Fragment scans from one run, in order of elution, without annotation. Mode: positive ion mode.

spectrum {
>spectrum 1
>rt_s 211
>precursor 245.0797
ProductMz | height
245.0794 | 1.000
241.0049 | 0.024
229.0933 | 0.035
226.0165 | 0.041
217.0770 | 0.023
198.1388 | 0.035
197.1291 | 0.022
179.0285 | 0.027
154.0690 | 0.040
134.9935 | 0.026
131.0469 | 0.022
128.9890 | 0.033
120.0793 | 0.117
99.0800 | 0.026
}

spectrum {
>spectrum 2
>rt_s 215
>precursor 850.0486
ProductMz | height
809.0060 | 0.107
808.0994 | 0.087
808.0084 | 1.000
696.9888 | 0.076
571.1927 | 0.100
543.9496 | 0.091
509.2897 | 0.098
411.9447 | 0.118
374.9383 | 0.102
371.1102 | 0.067
319.9454 | 0.073
315.9427 | 0.078
248.9169 | 0.118
245.9319 | 0.120
}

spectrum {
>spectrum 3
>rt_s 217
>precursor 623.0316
ProductMz | height
623.0319 | 1.000
558.0124 | 0.223
540.0024 | 0.874
477.9879 | 0.226
455.9819 | 0.305
393.9699 | 0.456
331.9547 | 0.336
311.9494 | 0.261
287.9491 | 0.231
247.9353 | 0.221
246.9203 | 0.346
245.9367 | 0.382
243.9412 | 0.349
212.9162 | 0.349
}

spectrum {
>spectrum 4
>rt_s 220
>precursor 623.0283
ProductMz | height
623.0333 | 1.000
558.0162 | 0.684
540.0047 | 0.939
477.9852 | 0.675
455.9893 | 0.496
415.9649 | 0.369
413.9799 | 0.500
285.9538 | 0.404
267.9407 | 0.347
248.9793 | 0.355
247.9304 | 0.540
246.9235 | 0.540
245.9367 | 0.500
212.9166 | 0.303
}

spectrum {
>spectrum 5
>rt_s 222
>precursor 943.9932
ProductMz | height
943.9860 | 1.000
759.1228 | 0.095
653.4758 | 0.088
639.2125 | 0.092
504.8097 | 0.107
476.8349 | 0.149
438.0020 | 0.115
379.8347 | 0.149
372.9324 | 0.145
329.1875 | 0.099
312.9598 | 0.095
233.1143 | 0.099
229.1630 | 0.122
180.8730 | 0.107
}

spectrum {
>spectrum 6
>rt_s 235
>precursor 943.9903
ProductMz | height
943.9961 | 1.000
898.6190 | 0.111
851.0536 | 0.126
770.6205 | 0.146
685.0066 | 0.111
658.0621 | 0.134
640.8373 | 0.107
560.8018 | 0.111
388.9921 | 0.126
330.9180 | 0.115
323.0276 | 0.119
237.0320 | 0.123
231.0879 | 0.107
209.1208 | 0.146
}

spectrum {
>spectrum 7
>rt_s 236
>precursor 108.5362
ProductMz | height
105.0149 | 0.151
96.0094 | 0.917
95.0096 | 0.165
87.0035 | 1.000
82.9917 | 0.146
81.0353 | 0.107
77.9972 | 0.228
}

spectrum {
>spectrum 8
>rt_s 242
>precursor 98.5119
ProductMz | height
96.0086 | 1.000
95.0144 | 0.077
88.0225 | 0.145
87.0028 | 0.261
86.0935 | 0.080
}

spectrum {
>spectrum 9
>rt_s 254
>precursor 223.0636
ProductMz | height
223.0646 | 1.000
210.0550 | 0.404
207.9802 | 0.309
201.1233 | 0.468
201.0293 | 0.585
197.9769 | 0.351
196.9817 | 0.351
183.9559 | 0.340
179.0054 | 0.309
148.9994 | 0.309
147.1675 | 0.340
136.0376 | 0.447
102.9689 | 0.309
91.0528 | 0.309
}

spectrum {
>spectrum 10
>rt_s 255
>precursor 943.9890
ProductMz | height
943.9985 | 1.000
850.6630 | 0.117
848.0984 | 0.144
790.6740 | 0.135
712.7468 | 0.117
571.1233 | 0.139
477.9159 | 0.126
472.8276 | 0.126
388.1584 | 0.161
270.9674 | 0.121
241.0030 | 0.152
224.9925 | 0.121
162.0474 | 0.117
115.9588 | 0.117
}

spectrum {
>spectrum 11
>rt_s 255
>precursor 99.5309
ProductMz | height
97.0280 | 0.822
96.0090 | 0.555
90.9458 | 0.073
88.0222 | 1.000
87.0038 | 0.579
80.9560 | 0.186
79.0190 | 0.166
}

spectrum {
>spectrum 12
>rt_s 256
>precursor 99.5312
ProductMz | height
98.0045 | 0.079
97.0278 | 1.000
96.0125 | 0.198
90.9465 | 0.066
88.0229 | 0.604
87.0053 | 0.180
}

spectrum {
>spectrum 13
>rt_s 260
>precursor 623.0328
ProductMz | height
623.0361 | 1.000
477.9849 | 0.210
475.9942 | 0.127
415.9655 | 0.143
413.9727 | 0.196
393.9718 | 0.184
248.9115 | 0.137
247.9283 | 0.158
245.9383 | 0.445
244.9221 | 0.146
243.9389 | 0.293
212.9161 | 0.139
210.9217 | 0.137
125.9915 | 0.150
}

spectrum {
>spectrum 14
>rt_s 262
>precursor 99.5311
ProductMz | height
98.0170 | 0.161
97.0289 | 0.197
96.0057 | 0.151
89.8669 | 0.142
88.0546 | 0.110
88.0248 | 1.000
87.0039 | 0.142
}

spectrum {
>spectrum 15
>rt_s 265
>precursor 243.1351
ProductMz | height
238.0324 | 0.338
226.2144 | 0.431
223.1341 | 0.661
217.9849 | 0.215
217.1350 | 0.831
187.1416 | 0.446
179.0138 | 0.354
154.0721 | 1.000
153.0550 | 0.338
120.0813 | 0.246
119.9251 | 0.231
98.0613 | 0.508
97.9918 | 0.584
}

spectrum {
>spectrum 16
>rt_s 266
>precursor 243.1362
ProductMz | height
243.1364 | 1.000
203.1386 | 0.067
202.8412 | 0.055
199.1355 | 0.048
193.0145 | 0.046
182.9942 | 0.046
178.9747 | 0.046
155.0845 | 0.070
154.0728 | 0.096
135.0699 | 0.070
133.9720 | 0.082
120.0813 | 0.048
120.0656 | 0.058
83.9770 | 0.051
}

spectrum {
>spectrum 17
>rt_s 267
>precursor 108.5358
ProductMz | height
107.0212 | 0.091
106.0129 | 0.117
97.0109 | 0.095
96.0089 | 1.000
95.0103 | 0.082
88.0226 | 0.098
87.0045 | 0.417
}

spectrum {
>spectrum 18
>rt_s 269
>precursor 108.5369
ProductMz | height
106.9610 | 0.059
105.0129 | 0.081
104.9889 | 0.037
104.0356 | 0.132
99.9448 | 0.066
97.0271 | 0.066
96.0093 | 0.696
95.0084 | 0.086
93.0582 | 0.040
87.0043 | 1.000
86.0087 | 0.081
77.9990 | 0.081
}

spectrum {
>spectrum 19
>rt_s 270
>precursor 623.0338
ProductMz | height
623.0359 | 0.995
540.0011 | 1.000
413.9741 | 0.380
393.9741 | 0.418
351.9623 | 0.385
331.9544 | 0.356
290.9253 | 0.476
289.9438 | 0.361
287.9442 | 0.389
247.9314 | 0.491
246.9173 | 0.471
245.9388 | 0.668
243.9418 | 0.635
212.9146 | 0.452
}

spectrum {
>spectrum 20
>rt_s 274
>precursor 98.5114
ProductMz | height
97.0113 | 0.115
96.8670 | 0.123
96.1007 | 0.077
96.0084 | 1.000
88.0237 | 0.835
87.0021 | 0.310
79.0171 | 0.333
77.9981 | 0.073
}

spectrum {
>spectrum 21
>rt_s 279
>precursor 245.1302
ProductMz | height
245.1303 | 1.000
237.0315 | 0.069
231.0368 | 0.100
221.1515 | 0.109
206.9592 | 0.069
205.0083 | 0.080
182.1106 | 0.143
181.0990 | 0.057
153.0650 | 0.051
121.9028 | 0.057
120.0784 | 0.220
116.9967 | 0.080
86.1011 | 0.083
84.0887 | 0.086
}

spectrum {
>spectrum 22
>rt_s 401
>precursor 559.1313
ProductMz | height
559.1313 | 1.000
546.1047 | 0.043
515.1939 | 0.035
510.0281 | 0.036
443.1902 | 0.039
373.8029 | 0.037
302.0719 | 0.043
293.0388 | 0.040
267.0131 | 0.045
230.1227 | 0.036
227.0321 | 0.043
225.0421 | 0.034
223.0652 | 0.065
185.9579 | 0.032
}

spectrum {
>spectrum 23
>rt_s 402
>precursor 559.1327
ProductMz | height
559.1317 | 1.000
556.0923 | 0.018
375.0820 | 0.019
374.1058 | 0.034
373.1028 | 0.049
357.0703 | 0.042
301.0573 | 0.036
299.0691 | 0.019
285.0070 | 0.022
227.0402 | 0.048
225.0492 | 0.035
224.0619 | 0.039
223.0639 | 0.036
80.9456 | 0.020
}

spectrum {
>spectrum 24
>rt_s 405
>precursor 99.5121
ProductMz | height
98.0079 | 0.233
97.1037 | 0.131
97.0285 | 0.172
97.0095 | 1.000
96.0104 | 0.131
94.9418 | 0.073
90.9444 | 0.093
89.0044 | 0.080
88.0206 | 0.144
88.0006 | 0.313
87.0040 | 0.185
79.0186 | 0.141
}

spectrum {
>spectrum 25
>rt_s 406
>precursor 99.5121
ProductMz | height
98.0045 | 0.085
97.8808 | 0.071
97.0099 | 1.000
96.0091 | 0.082
92.9545 | 0.075
89.0002 | 0.190
88.0238 | 0.184
88.0057 | 0.326
87.0024 | 0.296
}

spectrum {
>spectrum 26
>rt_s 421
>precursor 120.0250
ProductMz | height
111.0180 | 0.634
106.0129 | 0.683
97.9977 | 1.000
97.0280 | 0.561
97.0096 | 0.634
96.9416 | 0.512
94.0113 | 0.805
89.9634 | 0.439
88.0059 | 0.634
85.0882 | 0.780
78.9804 | 0.683
78.9258 | 0.463
}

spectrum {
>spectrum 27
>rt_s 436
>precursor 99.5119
ProductMz | height
98.0051 | 0.179
97.0094 | 1.000
96.0086 | 0.109
93.0009 | 0.065
88.0015 | 0.200
}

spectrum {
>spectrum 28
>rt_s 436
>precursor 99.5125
ProductMz | height
98.0052 | 0.294
97.0091 | 1.000
96.0117 | 0.087
94.9373 | 0.099
92.1002 | 0.044
90.9446 | 0.067
88.0035 | 0.357
87.0012 | 0.107
78.9975 | 0.103
74.9377 | 0.210
}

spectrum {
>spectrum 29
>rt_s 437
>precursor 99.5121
ProductMz | height
98.0065 | 0.317
97.0095 | 1.000
79.0167 | 0.058
78.9991 | 0.122
74.9419 | 0.038
}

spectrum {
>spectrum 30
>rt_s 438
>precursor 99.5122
ProductMz | height
98.0039 | 0.177
97.0078 | 1.000
96.0075 | 0.105
88.0228 | 0.082
88.0023 | 0.239
86.9998 | 0.141
}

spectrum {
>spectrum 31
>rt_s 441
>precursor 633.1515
ProductMz | height
633.1499 | 1.000
447.1158 | 0.029
373.1011 | 0.063
372.0962 | 0.018
371.1012 | 0.022
358.0705 | 0.022
357.0694 | 0.037
356.0665 | 0.034
299.0533 | 0.018
268.0011 | 0.018
227.0449 | 0.021
225.0479 | 0.039
223.0589 | 0.041
75.0428 | 0.024
}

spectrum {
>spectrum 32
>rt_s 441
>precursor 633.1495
ProductMz | height
633.1492 | 1.000
431.0822 | 0.021
374.1021 | 0.029
373.0972 | 0.064
372.0985 | 0.026
371.1017 | 0.019
358.0681 | 0.029
357.0689 | 0.041
355.0717 | 0.056
285.0150 | 0.027
227.0417 | 0.021
226.0551 | 0.020
225.0640 | 0.027
225.0403 | 0.026
}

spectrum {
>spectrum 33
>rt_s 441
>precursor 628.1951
ProductMz | height
445.1189 | 0.290
373.1006 | 0.327
372.0995 | 0.366
371.0993 | 1.000
359.0229 | 0.286
356.0685 | 0.288
355.0687 | 0.922
300.0641 | 0.348
299.0613 | 0.619
285.0099 | 0.704
226.0447 | 0.359
225.0461 | 0.665
224.0648 | 0.271
223.0641 | 0.641
}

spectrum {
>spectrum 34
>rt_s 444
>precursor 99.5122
ProductMz | height
98.0077 | 0.383
97.0081 | 1.000
96.0093 | 0.108
93.9568 | 0.070
88.9989 | 0.092
88.0221 | 0.056
88.0048 | 0.369
87.0011 | 0.047
}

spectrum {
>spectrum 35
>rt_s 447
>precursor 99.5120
ProductMz | height
98.0057 | 1.000
97.0081 | 0.909
96.0104 | 0.563
92.9477 | 0.455
89.0035 | 0.382
88.0240 | 0.382
88.0015 | 0.873
87.0027 | 0.436
}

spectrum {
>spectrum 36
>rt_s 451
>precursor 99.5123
ProductMz | height
98.0044 | 0.418
97.0102 | 0.918
96.0062 | 0.230
89.0013 | 0.133
88.0201 | 0.133
88.0036 | 1.000
78.9947 | 0.133
}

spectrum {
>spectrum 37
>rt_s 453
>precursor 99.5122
ProductMz | height
98.0077 | 0.691
97.9264 | 0.109
97.0080 | 1.000
92.9998 | 0.087
88.0046 | 0.327
}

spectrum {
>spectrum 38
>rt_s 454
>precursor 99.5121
ProductMz | height
98.0054 | 0.254
97.1123 | 0.092
97.0098 | 1.000
88.0054 | 0.343
}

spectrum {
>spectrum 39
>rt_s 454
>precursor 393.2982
ProductMz | height
393.3000 | 1.000
360.7990 | 0.040
353.8287 | 0.045
345.9655 | 0.026
344.9612 | 0.045
324.1324 | 0.033
228.8983 | 0.033
184.9534 | 0.026
184.8839 | 0.031
167.0283 | 0.027
149.0228 | 0.113
114.1320 | 0.033
81.0711 | 0.037
80.9461 | 0.030
}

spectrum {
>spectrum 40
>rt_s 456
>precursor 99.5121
ProductMz | height
98.0066 | 0.333
97.0084 | 1.000
96.0105 | 0.059
88.0047 | 0.379
87.0030 | 0.072
83.9969 | 0.069
78.9975 | 0.103
}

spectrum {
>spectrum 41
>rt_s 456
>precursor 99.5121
ProductMz | height
98.0083 | 0.118
97.0604 | 0.094
97.0317 | 0.071
97.0095 | 1.000
89.0010 | 0.242
88.0220 | 0.097
88.0044 | 0.083
87.0054 | 0.112
84.9928 | 0.103
}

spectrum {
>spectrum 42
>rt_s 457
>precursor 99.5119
ProductMz | height
98.0052 | 0.266
97.0101 | 1.000
96.0065 | 0.296
89.0022 | 0.614
88.0057 | 0.416
79.9917 | 0.107
74.9391 | 0.052
}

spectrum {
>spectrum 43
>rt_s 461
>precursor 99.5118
ProductMz | height
98.0073 | 0.173
97.0091 | 1.000
88.0031 | 0.274
87.0040 | 0.072
78.0008 | 0.141
74.9442 | 0.058
}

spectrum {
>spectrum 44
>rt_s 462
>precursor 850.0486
ProductMz | height
850.0464 | 0.144
808.9995 | 0.327
807.9959 | 1.000
592.3070 | 0.085
563.9644 | 0.131
558.6941 | 0.082
544.9434 | 0.101
348.9705 | 0.078
309.0687 | 0.105
300.9232 | 0.114
246.9187 | 0.078
245.9387 | 0.186
236.0483 | 0.078
190.9068 | 0.085
}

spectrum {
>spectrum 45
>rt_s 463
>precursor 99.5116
ProductMz | height
98.0081 | 0.306
97.0084 | 1.000
89.0023 | 0.100
88.0223 | 0.109
88.0031 | 0.167
}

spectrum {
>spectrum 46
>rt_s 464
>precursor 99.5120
ProductMz | height
97.1331 | 0.042
97.0094 | 1.000
96.9478 | 0.071
90.9450 | 0.154
89.0022 | 0.132
88.0035 | 0.100
87.0047 | 0.219
}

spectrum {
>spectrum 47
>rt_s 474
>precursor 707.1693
ProductMz | height
707.1679 | 1.000
447.1138 | 0.046
431.0763 | 0.031
374.1046 | 0.030
373.1047 | 0.040
371.1029 | 0.032
357.0645 | 0.045
356.0625 | 0.039
355.0709 | 0.061
301.0560 | 0.028
299.0633 | 0.034
225.0419 | 0.027
224.0656 | 0.035
223.0632 | 0.031
}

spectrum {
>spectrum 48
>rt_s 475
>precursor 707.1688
ProductMz | height
707.1700 | 1.000
447.1247 | 0.031
431.0853 | 0.027
374.0923 | 0.021
373.0962 | 0.044
372.1015 | 0.037
371.1024 | 0.050
357.0686 | 0.035
356.0778 | 0.023
355.0693 | 0.021
299.0669 | 0.028
298.0914 | 0.025
225.0451 | 0.043
223.0583 | 0.022
}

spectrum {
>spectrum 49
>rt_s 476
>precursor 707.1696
ProductMz | height
707.1727 | 1.000
445.1241 | 0.033
431.0760 | 0.039
430.0892 | 0.053
375.0978 | 0.036
373.1034 | 0.034
371.0993 | 0.118
359.0727 | 0.034
357.0641 | 0.040
356.0651 | 0.047
248.9999 | 0.036
225.0449 | 0.033
223.0595 | 0.038
167.0622 | 0.034
}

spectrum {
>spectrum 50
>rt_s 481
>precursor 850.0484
ProductMz | height
850.0504 | 0.128
809.0009 | 0.179
808.0025 | 1.000
675.9908 | 0.125
655.1797 | 0.083
614.9243 | 0.083
563.9799 | 0.098
371.1059 | 0.107
317.9408 | 0.089
299.9374 | 0.110
299.0706 | 0.110
245.9395 | 0.110
184.8886 | 0.098
175.9868 | 0.092
}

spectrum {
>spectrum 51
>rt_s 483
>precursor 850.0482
ProductMz | height
850.0371 | 0.207
809.0109 | 0.172
807.9979 | 1.000
675.9850 | 0.070
663.0988 | 0.061
511.3459 | 0.057
443.1956 | 0.053
349.1484 | 0.055
336.9169 | 0.057
247.9366 | 0.064
246.9210 | 0.101
245.9307 | 0.097
210.9023 | 0.070
175.9924 | 0.116
}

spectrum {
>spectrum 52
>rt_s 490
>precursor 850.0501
ProductMz | height
850.0520 | 0.094
809.9980 | 0.047
809.0016 | 0.278
808.0010 | 1.000
675.9827 | 0.137
563.9671 | 0.073
543.9384 | 0.060
451.9571 | 0.049
284.8139 | 0.044
249.8973 | 0.058
245.9432 | 0.047
235.1711 | 0.044
206.8737 | 0.044
203.0517 | 0.044
}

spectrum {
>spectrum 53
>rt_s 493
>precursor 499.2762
ProductMz | height
499.2698 | 1.000
497.2708 | 0.192
455.3171 | 0.096
453.7603 | 0.116
285.8014 | 0.116
272.0270 | 0.101
233.1250 | 0.126
222.9697 | 0.101
199.0639 | 0.096
190.8992 | 0.116
184.8888 | 0.096
125.9605 | 0.146
115.9635 | 0.111
86.0941 | 0.096
}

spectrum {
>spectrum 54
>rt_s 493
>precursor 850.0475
ProductMz | height
831.5986 | 0.086
809.9827 | 0.098
809.0122 | 0.531
807.9969 | 1.000
676.6390 | 0.089
675.9951 | 0.104
477.3386 | 0.098
359.9442 | 0.077
317.9348 | 0.080
299.9281 | 0.138
284.8154 | 0.153
247.9313 | 0.083
247.1714 | 0.089
223.0583 | 0.101
}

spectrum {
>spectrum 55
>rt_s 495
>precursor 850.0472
ProductMz | height
808.9985 | 0.177
807.9981 | 1.000
693.9780 | 0.071
675.9675 | 0.097
563.9615 | 0.069
438.0551 | 0.082
411.9426 | 0.111
353.2300 | 0.075
315.9393 | 0.064
307.8242 | 0.064
247.0051 | 0.062
245.9380 | 0.237
243.9431 | 0.095
233.1205 | 0.077
}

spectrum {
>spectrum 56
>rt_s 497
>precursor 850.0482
ProductMz | height
809.0753 | 0.068
808.9976 | 0.171
808.0001 | 1.000
790.0026 | 0.068
675.9785 | 0.151
431.9524 | 0.085
424.7326 | 0.079
246.9167 | 0.110
245.9393 | 0.122
243.9422 | 0.130
229.9365 | 0.068
219.1133 | 0.120
190.9024 | 0.066
185.9450 | 0.089
}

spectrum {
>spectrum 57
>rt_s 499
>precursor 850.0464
ProductMz | height
850.0519 | 0.327
809.0062 | 0.532
807.9979 | 1.000
807.9136 | 0.165
675.9776 | 0.098
553.1793 | 0.107
437.3147 | 0.113
285.0959 | 0.104
264.9270 | 0.104
246.9223 | 0.110
245.9366 | 0.205
226.9386 | 0.107
212.9115 | 0.107
154.9969 | 0.098
}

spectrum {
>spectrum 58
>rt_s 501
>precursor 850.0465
ProductMz | height
850.0420 | 0.138
809.0090 | 0.178
808.0001 | 1.000
675.9789 | 0.053
655.8120 | 0.050
580.6199 | 0.048
543.9679 | 0.059
451.9501 | 0.056
299.9220 | 0.068
248.9136 | 0.063
245.9380 | 0.137
228.9266 | 0.051
193.9879 | 0.050
185.9430 | 0.051
}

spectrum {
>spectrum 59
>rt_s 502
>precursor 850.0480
ProductMz | height
850.0558 | 0.102
809.0032 | 0.254
808.0010 | 1.000
695.9839 | 0.068
693.9989 | 0.076
675.9782 | 0.139
583.9670 | 0.066
563.9703 | 0.086
543.9555 | 0.073
360.9330 | 0.064
299.9328 | 0.200
246.9228 | 0.078
245.9410 | 0.103
208.9245 | 0.088
}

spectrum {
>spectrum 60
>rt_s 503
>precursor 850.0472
ProductMz | height
850.0422 | 0.075
809.0070 | 0.127
807.9995 | 1.000
675.9702 | 0.108
432.9371 | 0.047
319.9372 | 0.052
264.9294 | 0.058
247.9285 | 0.083
246.9193 | 0.059
245.9359 | 0.083
228.9146 | 0.059
207.8906 | 0.051
191.9081 | 0.051
134.9973 | 0.050
}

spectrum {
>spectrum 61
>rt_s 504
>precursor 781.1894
ProductMz | height
781.1870 | 1.000
447.1169 | 0.049
446.1229 | 0.047
373.0980 | 0.107
372.1036 | 0.092
371.1021 | 0.074
356.0676 | 0.067
355.0692 | 0.047
301.0558 | 0.049
300.0610 | 0.057
299.0639 | 0.060
285.0118 | 0.055
225.0436 | 0.062
223.0639 | 0.050
}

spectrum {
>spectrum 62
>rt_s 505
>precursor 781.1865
ProductMz | height
781.1898 | 1.000
693.9941 | 0.118
447.1201 | 0.052
446.1172 | 0.049
373.0995 | 0.109
372.1038 | 0.094
371.0943 | 0.061
355.0708 | 0.056
301.0581 | 0.089
299.0600 | 0.076
239.0948 | 0.035
227.0432 | 0.060
225.0443 | 0.049
223.0634 | 0.035
}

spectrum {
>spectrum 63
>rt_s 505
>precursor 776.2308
ProductMz | height
445.1271 | 0.214
429.0878 | 0.425
372.0988 | 0.524
371.1035 | 0.957
359.0266 | 0.433
355.0715 | 1.000
299.0634 | 0.762
297.0829 | 0.234
286.0193 | 0.214
285.0517 | 0.206
285.0088 | 0.647
226.0448 | 0.274
225.0424 | 0.639
223.0612 | 0.373
}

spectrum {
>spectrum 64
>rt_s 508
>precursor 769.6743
ProductMz | height
769.6740 | 1.000
247.0305 | 0.071
231.0000 | 0.079
229.0026 | 0.283
214.9903 | 0.159
214.0045 | 0.075
213.0053 | 0.189
210.9883 | 0.110
200.9910 | 0.069
198.9904 | 0.122
197.0101 | 0.345
196.9711 | 0.068
182.9951 | 0.066
179.0021 | 0.156
}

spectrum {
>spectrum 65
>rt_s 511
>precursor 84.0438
ProductMz | height
84.3898 | 0.053
84.0803 | 0.237
84.0433 | 1.000
}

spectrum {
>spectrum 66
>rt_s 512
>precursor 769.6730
ProductMz | height
769.6746 | 1.000
247.0125 | 0.150
232.9965 | 0.089
230.9965 | 0.109
229.0027 | 0.282
214.9848 | 0.170
213.0056 | 0.258
198.9917 | 0.101
197.0106 | 0.275
195.9947 | 0.091
194.9931 | 0.138
180.9808 | 0.126
178.9983 | 0.105
164.9863 | 0.117
}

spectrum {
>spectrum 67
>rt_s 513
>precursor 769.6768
ProductMz | height
769.6774 | 1.000
247.0118 | 0.085
229.0010 | 0.166
216.9869 | 0.070
214.9846 | 0.194
214.0120 | 0.069
213.0066 | 0.507
210.9929 | 0.081
198.9883 | 0.111
198.0122 | 0.112
197.0122 | 0.140
196.9871 | 0.105
194.9971 | 0.172
180.9775 | 0.071
}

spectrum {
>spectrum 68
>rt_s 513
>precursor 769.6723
ProductMz | height
769.6782 | 1.000
232.9999 | 0.122
229.0006 | 0.318
215.9884 | 0.133
214.9843 | 0.365
214.0075 | 0.145
213.0061 | 0.590
210.9922 | 0.189
198.9921 | 0.343
197.0089 | 0.637
196.9746 | 0.184
195.0007 | 0.141
182.9967 | 0.119
180.9831 | 0.186
}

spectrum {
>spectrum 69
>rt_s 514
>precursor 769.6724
ProductMz | height
769.6757 | 1.000
247.0147 | 0.214
232.9968 | 0.120
232.0198 | 0.099
229.0009 | 0.364
215.0090 | 0.103
214.9843 | 0.222
213.0079 | 0.612
198.9895 | 0.197
197.0120 | 0.238
196.9756 | 0.155
194.9946 | 0.175
182.9972 | 0.149
180.9817 | 0.146
}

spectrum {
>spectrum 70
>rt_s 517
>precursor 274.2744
ProductMz | height
274.2783 | 1.000
267.9645 | 0.106
259.2731 | 0.115
256.2683 | 0.142
244.8803 | 0.128
233.1273 | 0.115
105.0664 | 0.133
88.0750 | 0.216
}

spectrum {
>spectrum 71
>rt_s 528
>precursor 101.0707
ProductMz | height
101.0732 | 1.000
88.9997 | 0.107
}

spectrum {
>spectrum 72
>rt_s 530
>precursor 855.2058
ProductMz | height
855.2025 | 1.000
447.1203 | 0.122
446.1172 | 0.083
445.1233 | 0.072
430.0919 | 0.114
373.1025 | 0.170
372.1043 | 0.156
371.1034 | 0.220
357.0713 | 0.120
356.0786 | 0.150
355.0706 | 0.139
300.0648 | 0.072
299.0705 | 0.155
285.0121 | 0.099
}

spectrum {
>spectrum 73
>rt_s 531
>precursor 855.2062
ProductMz | height
855.2053 | 1.000
446.1170 | 0.117
445.1230 | 0.135
373.0983 | 0.178
372.1012 | 0.221
371.1011 | 0.301
357.0686 | 0.130
356.0725 | 0.123
355.0714 | 0.206
300.0650 | 0.139
299.0641 | 0.130
285.0092 | 0.144
225.0422 | 0.136
223.0630 | 0.094
}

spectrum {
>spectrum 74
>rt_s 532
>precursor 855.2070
ProductMz | height
855.2104 | 1.000
447.1158 | 0.124
446.1224 | 0.122
431.0743 | 0.077
429.0800 | 0.076
373.1012 | 0.155
372.1037 | 0.203
371.1019 | 0.438
357.0655 | 0.139
356.0708 | 0.193
355.0729 | 0.226
299.0615 | 0.215
225.0441 | 0.155
223.0626 | 0.086
}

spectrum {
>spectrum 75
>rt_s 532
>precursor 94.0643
ProductMz | height
94.0654 | 1.000
92.0694 | 0.081
77.0327 | 0.071
}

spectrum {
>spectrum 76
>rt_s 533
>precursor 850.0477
ProductMz | height
850.0539 | 0.147
808.9995 | 0.202
808.6100 | 0.121
807.9987 | 1.000
675.9788 | 0.160
373.0947 | 0.149
372.1053 | 0.107
371.1030 | 0.145
356.0687 | 0.094
285.0065 | 0.090
267.0033 | 0.143
243.9446 | 0.105
225.0441 | 0.083
223.0658 | 0.171
}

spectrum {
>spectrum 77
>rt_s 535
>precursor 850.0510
ProductMz | height
809.0047 | 0.148
807.9979 | 1.000
807.8046 | 0.065
503.2340 | 0.060
445.1140 | 0.084
432.9402 | 0.058
355.0833 | 0.097
348.7274 | 0.060
324.9310 | 0.083
293.8678 | 0.054
285.0058 | 0.053
246.9179 | 0.058
245.9479 | 0.076
244.9185 | 0.090
}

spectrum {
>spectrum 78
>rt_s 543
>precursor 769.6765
ProductMz | height
769.6765 | 1.000
247.0118 | 0.127
231.0140 | 0.054
230.0031 | 0.070
229.0019 | 0.228
214.9876 | 0.155
214.0071 | 0.055
213.0076 | 0.205
210.9909 | 0.071
198.9910 | 0.103
197.0120 | 0.317
196.9766 | 0.097
194.9957 | 0.156
179.0022 | 0.078
}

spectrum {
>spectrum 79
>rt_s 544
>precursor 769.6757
ProductMz | height
769.6735 | 1.000
247.0176 | 0.111
231.0003 | 0.066
229.0004 | 0.154
214.9842 | 0.163
213.0054 | 0.237
210.9879 | 0.050
198.9944 | 0.150
197.0121 | 0.158
196.9787 | 0.050
194.9944 | 0.148
180.9813 | 0.056
179.0012 | 0.065
164.9862 | 0.082
}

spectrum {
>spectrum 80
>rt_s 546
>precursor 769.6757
ProductMz | height
769.6745 | 1.000
247.0137 | 0.052
232.9957 | 0.087
229.0026 | 0.174
215.0143 | 0.047
214.9862 | 0.102
213.0058 | 0.267
210.9932 | 0.088
198.9911 | 0.072
198.0121 | 0.085
197.0117 | 0.155
194.9962 | 0.080
180.9800 | 0.072
178.9992 | 0.048
}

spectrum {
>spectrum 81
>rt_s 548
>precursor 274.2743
ProductMz | height
274.2768 | 1.000
269.8640 | 0.035
258.7389 | 0.033
256.2592 | 0.065
246.9278 | 0.053
233.1256 | 0.037
218.1193 | 0.027
214.1036 | 0.033
191.9024 | 0.035
189.1278 | 0.049
169.0583 | 0.035
148.0477 | 0.041
115.9619 | 0.044
106.0853 | 0.100
}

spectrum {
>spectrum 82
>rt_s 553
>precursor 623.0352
ProductMz | height
623.0306 | 1.000
621.4028 | 0.243
558.0186 | 0.357
541.0162 | 0.229
540.0015 | 0.361
477.9895 | 0.339
413.9874 | 0.257
393.9691 | 0.264
333.9418 | 0.268
266.9290 | 0.207
247.9253 | 0.379
245.9346 | 0.746
210.9199 | 0.229
182.9767 | 0.261
}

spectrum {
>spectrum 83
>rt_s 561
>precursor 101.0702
ProductMz | height
101.0702 | 1.000
97.0287 | 0.086
}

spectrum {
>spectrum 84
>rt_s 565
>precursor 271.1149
ProductMz | height
271.1141 | 1.000
256.2540 | 0.102
231.0758 | 0.059
230.1574 | 0.081
211.1315 | 0.089
176.1068 | 0.093
158.1917 | 0.093
80.9422 | 0.076
76.9636 | 0.064
}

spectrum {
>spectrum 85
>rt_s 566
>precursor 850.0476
ProductMz | height
850.0457 | 0.076
810.0001 | 0.065
809.0007 | 0.240
808.0021 | 1.000
695.9805 | 0.047
675.9759 | 0.132
655.9786 | 0.062
543.9702 | 0.096
319.9366 | 0.147
247.9277 | 0.112
245.9379 | 0.141
232.9190 | 0.068
226.0589 | 0.049
175.9961 | 0.073
}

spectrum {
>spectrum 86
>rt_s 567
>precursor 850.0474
ProductMz | height
850.0473 | 0.056
808.9958 | 0.224
807.9993 | 1.000
693.9856 | 0.052
675.9836 | 0.160
656.0208 | 0.052
563.9626 | 0.074
357.9549 | 0.056
319.9276 | 0.064
284.9904 | 0.053
248.9155 | 0.059
245.9410 | 0.189
232.9269 | 0.090
230.9262 | 0.062
}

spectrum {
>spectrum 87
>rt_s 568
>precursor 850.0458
ProductMz | height
850.0480 | 0.115
809.0035 | 0.124
808.0020 | 1.000
675.9648 | 0.057
563.9661 | 0.058
543.9655 | 0.041
371.1055 | 0.039
319.9596 | 0.037
317.9433 | 0.042
299.0641 | 0.050
247.9333 | 0.052
245.9352 | 0.048
243.9391 | 0.083
154.9975 | 0.049
}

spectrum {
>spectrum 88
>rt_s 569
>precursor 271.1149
ProductMz | height
271.1129 | 1.000
254.2526 | 0.105
238.0834 | 0.093
231.1321 | 0.082
229.1056 | 0.117
228.1243 | 0.097
214.0975 | 0.117
211.1228 | 0.132
210.0479 | 0.132
158.1127 | 0.121
143.1069 | 0.093
134.0791 | 0.093
125.1345 | 0.097
124.0828 | 0.082
}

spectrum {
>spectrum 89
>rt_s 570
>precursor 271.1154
ProductMz | height
271.1180 | 1.000
269.2787 | 0.061
269.1335 | 0.076
254.2466 | 0.068
230.1329 | 0.080
227.2584 | 0.095
198.1417 | 0.061
193.1905 | 0.065
193.1558 | 0.156
159.1211 | 0.141
148.1132 | 0.076
134.1195 | 0.125
133.0728 | 0.095
85.0923 | 0.114
}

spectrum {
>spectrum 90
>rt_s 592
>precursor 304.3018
ProductMz | height
304.3018 | 1.000
302.3095 | 0.129
236.9945 | 0.058
222.9760 | 0.074
215.0782 | 0.066
212.2312 | 0.107
177.0892 | 0.081
151.0878 | 0.069
134.0951 | 0.071
92.0595 | 0.074
91.0546 | 0.267
}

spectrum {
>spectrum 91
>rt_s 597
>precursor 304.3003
ProductMz | height
304.3018 | 1.000
302.3061 | 0.149
302.2331 | 0.037
213.2387 | 0.035
212.2370 | 0.129
183.8960 | 0.028
167.1006 | 0.035
162.9962 | 0.037
108.0363 | 0.029
92.0570 | 0.020
91.0532 | 0.191
91.0356 | 0.094
80.9470 | 0.055
}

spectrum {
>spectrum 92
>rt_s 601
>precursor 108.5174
ProductMz | height
106.0155 | 0.350
105.0142 | 0.257
99.0499 | 0.045
98.0086 | 0.073
97.0097 | 0.540
96.0094 | 0.921
95.0122 | 0.167
92.9480 | 0.068
90.9469 | 0.115
88.0031 | 0.091
87.0049 | 1.000
86.0061 | 0.049
85.0077 | 0.047
77.9989 | 0.139
}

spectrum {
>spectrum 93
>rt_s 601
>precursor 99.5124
ProductMz | height
98.0067 | 0.362
97.0091 | 1.000
96.0093 | 0.095
89.0032 | 0.045
88.0048 | 0.294
87.0035 | 0.164
78.9992 | 0.038
}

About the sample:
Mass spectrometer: maXis
Method: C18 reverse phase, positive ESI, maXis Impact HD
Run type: blank
Title: HMP cultures full set
MassIVE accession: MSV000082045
